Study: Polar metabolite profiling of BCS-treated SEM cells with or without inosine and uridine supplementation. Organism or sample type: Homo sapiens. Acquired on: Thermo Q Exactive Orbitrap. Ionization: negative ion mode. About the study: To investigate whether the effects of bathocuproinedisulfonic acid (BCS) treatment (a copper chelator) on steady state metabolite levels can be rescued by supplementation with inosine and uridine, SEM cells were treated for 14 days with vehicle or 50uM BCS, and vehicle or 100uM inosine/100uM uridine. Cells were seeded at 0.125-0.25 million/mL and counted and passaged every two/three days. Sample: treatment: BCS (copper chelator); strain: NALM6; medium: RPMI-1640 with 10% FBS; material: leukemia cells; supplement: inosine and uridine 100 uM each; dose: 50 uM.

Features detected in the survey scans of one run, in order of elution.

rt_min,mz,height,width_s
6.99,365.012,2.0e5,15
6.99,177.031,1.9e5,14
6.99,334.878,1.8e5,9
6.99,100.008,1.5e5,15
6.99,282.060,1.5e5,7
7.01,135.026,1.5e6,13
7.01,189.041,1.2e6,33
7.01,71.014,1.2e6,22
7.01,134.989,8.6e5,9
7.01,262.065,5.5e5,6
7.01,318.987,4.4e5,15
7.01,329.073,4.0e5,14
7.01,325.058,3.6e5,21
7.01,141.021,3.1e5,8
7.01,379.007,2.3e5,39
7.01,338.051,2.2e5,23
7.01,76.764,1.9e5,27
7.01,83.762,1.8e5,24
7.01,100.986,1.6e5,16
7.03,103.008,3.9e5,22
7.03,116.984,3.2e5,22
7.03,179.057,3.0e5,57
7.03,315.034,2.3e5,29
7.03,367.974,2.1e5,25
7.05,291.053,1.1e6,27
7.05,124.989,2.9e5,9
7.05,354.068,2.8e5,13
7.05,156.003,1.9e5,20
7.07,263.058,1.8e6,25
7.07,307.066,6.1e5,23
7.07,163.040,3.1e5,20
7.07,394.008,2.9e5,18
7.07,135.042,2.8e5,13
7.07,376.050,2.8e5,28
7.07,190.043,1.4e5,10
7.09,446.990,5.5e5,23
7.09,373.062,4.0e5,23
7.09,141.020,2.9e5,13
7.09,123.010,1.7e5,35
7.09,375.057,1.3e5,18
7.10,262.064,4.4e5,6
7.10,76.970,3.3e5,57
7.10,377.034,2.7e5,29
7.10,324.098,2.2e5,22
7.10,214.986,1.8e5,31
7.10,336.327,1.7e5,15
7.12,353.090,1.6e6,17
7.12,117.021,1.2e6,63
7.12,128.984,4.6e5,14
7.12,129.032,1.8e5,68
7.12,821.578,1.6e5,18
7.12,348.056,1.6e5,12
7.12,153.021,1.6e5,16
7.12,276.041,1.5e5,23
7.12,422.003,1.2e5,9
7.12,326.099,1.1e5,10
7.12,121.001,1.1e5,12
7.14,790.941,9.6e5,8
7.14,394.991,5.5e5,8
7.14,303.974,2.3e5,16
7.14,261.980,1.8e5,12
7.14,74.025,1.8e5,23
7.14,98.743,1.4e5,8
7.14,137.026,1.3e5,14
7.16,203.038,2.4e5,32
7.16,292.067,1.5e5,10
7.16,131.019,1.4e5,15
7.16,323.026,1.3e5,9
7.16,275.021,1.1e5,8
7.18,144.008,1.5e6,5
7.18,325.095,8.9e5,16
7.18,160.026,6.0e5,21
7.18,134.991,1.9e5,10
7.18,382.063,1.7e5,23
7.18,287.040,1.6e5,24
7.18,263.065,1.5e5,21
7.18,143.109,1.4e5,24
7.18,116.037,1.2e5,16
7.20,100.040,4.3e5,30
7.20,262.065,3.6e5,53
7.20,101.005,2.1e5,8
7.20,275.002,2.0e5,22
7.20,85.004,1.9e5,23
7.20,397.008,1.7e5,13
7.20,82.030,1.6e5,29
7.20,310.998,1.5e5,9
7.20,315.057,1.5e5,7
7.20,118.016,1.3e5,6
7.20,108.005,1.1e5,5
7.22,80.965,1.0e6,51
7.22,343.052,8.5e5,16
7.22,352.093,4.2e5,15
7.22,166.055,3.6e5,33
7.22,185.010,2.9e5,27
7.22,295.885,2.0e5,8
7.22,123.903,1.8e5,15
7.22,112.005,1.6e5,14
7.22,115.078,1.5e5,8
7.24,353.053,1.6e6,59
7.24,145.009,6.9e5,5
